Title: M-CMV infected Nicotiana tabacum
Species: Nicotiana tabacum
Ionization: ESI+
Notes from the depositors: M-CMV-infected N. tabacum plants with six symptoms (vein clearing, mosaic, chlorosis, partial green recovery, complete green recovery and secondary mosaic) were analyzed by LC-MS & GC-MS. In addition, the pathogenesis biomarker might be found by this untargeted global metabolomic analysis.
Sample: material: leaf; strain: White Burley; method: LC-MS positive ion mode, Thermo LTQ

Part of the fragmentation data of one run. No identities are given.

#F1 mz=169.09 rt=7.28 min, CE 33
{"mz": [141.07,151.05,149.94,151.97,140.15,122.91,84.96,121.90,83.94,85.96],
 "I": [999,441,171,168,132,46,42,42,24,20]}

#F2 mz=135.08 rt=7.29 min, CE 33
{"mz": [135.00,89.00,117.91,106.84,116.93,115.86,107.86,105.85,87.91,73.92,72.89,90.87],
 "I": [999,215,80,68,64,31,22,10,10,10,8,7]}

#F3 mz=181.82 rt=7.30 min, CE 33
{"mz": [133.94,133.00,134.97,163.96,163.18,136.04,161.93,164.97],
 "I": [999,472,380,252,84,53,38,32]}

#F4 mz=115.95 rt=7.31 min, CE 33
{"mz": [83.85,115.96,96.85,86.82,97.92,87.97],
 "I": [999,642,65,32,26,23]}

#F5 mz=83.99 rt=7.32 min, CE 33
{"mz": [83.82],
 "I": [999]}

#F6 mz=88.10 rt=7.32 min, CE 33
{"mz": [87.92,86.92],
 "I": [999,77]}

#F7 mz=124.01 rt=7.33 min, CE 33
{"mz": [106.91,123.86,67.81,105.96,94.96],
 "I": [999,827,92,60,24]}

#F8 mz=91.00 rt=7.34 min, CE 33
{"mz": [90.90,72.88],
 "I": [999,42]}

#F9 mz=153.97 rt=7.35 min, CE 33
{"mz": [135.76,135.02,136.94,124.99,153.95,107.00,125.94,108.97,108.04],
 "I": [999,213,59,51,40,35,35,20,20]}

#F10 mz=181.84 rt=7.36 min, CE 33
{"mz": [133.90,132.91,135.00,163.89,163.10,136.05,161.86,164.99,160.88],
 "I": [999,496,409,242,77,58,35,23,22]}

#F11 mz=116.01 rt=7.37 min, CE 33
{"mz": [83.80,115.91,96.92,86.80,97.97,87.93],
 "I": [999,677,55,31,24,23]}

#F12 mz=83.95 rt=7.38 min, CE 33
{"mz": [83.89],
 "I": [999]}

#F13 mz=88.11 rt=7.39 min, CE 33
{"mz": [87.91,86.86],
 "I": [999,75]}

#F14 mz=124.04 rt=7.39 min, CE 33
{"mz": [106.85,123.97,67.86,106.01,94.87],
 "I": [999,815,108,65,28]}

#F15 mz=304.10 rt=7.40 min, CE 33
{"mz": [286.84,199.12,286.04,285.19],
 "I": [999,189,56,33]}

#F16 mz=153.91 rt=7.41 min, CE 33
{"mz": [135.93,135.07,137.05,124.87,153.97,106.97,125.90,109.07],
 "I": [999,237,57,53,52,37,30,28]}

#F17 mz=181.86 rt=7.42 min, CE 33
{"mz": [134.07,133.00,135.02,163.82,163.11,135.94,162.03,164.89],
 "I": [999,466,378,260,61,44,34,29]}

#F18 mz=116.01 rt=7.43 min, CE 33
{"mz": [83.81,115.95,96.84,86.80,88.04,97.96],
 "I": [999,721,65,34,25,21]}

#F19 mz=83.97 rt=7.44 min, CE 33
{"mz": [83.92],
 "I": [999]}

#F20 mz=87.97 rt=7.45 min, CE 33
{"mz": [87.90,86.84],
 "I": [999,95]}

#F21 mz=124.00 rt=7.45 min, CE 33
{"mz": [106.83,123.98,67.93,106.17,56.82],
 "I": [999,781,89,82,20]}

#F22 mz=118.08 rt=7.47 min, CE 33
{"mz": [117.91,100.00,71.93,84.89,98.94,100.98,74.85,83.84,73.97,89.94,72.96],
 "I": [999,78,58,49,27,20,18,13,11,8,5]}

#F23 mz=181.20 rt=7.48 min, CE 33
{"mz": [133.98,132.99,135.01,162.92,161.97,163.95,135.89,160.85],
 "I": [999,734,375,202,79,53,46,25]}

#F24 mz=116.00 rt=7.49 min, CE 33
{"mz": [83.88,116.00,96.90,87.01,97.89,87.93],
 "I": [999,608,58,29,23,22]}

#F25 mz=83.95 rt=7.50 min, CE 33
{"mz": [83.78],
 "I": [999]}
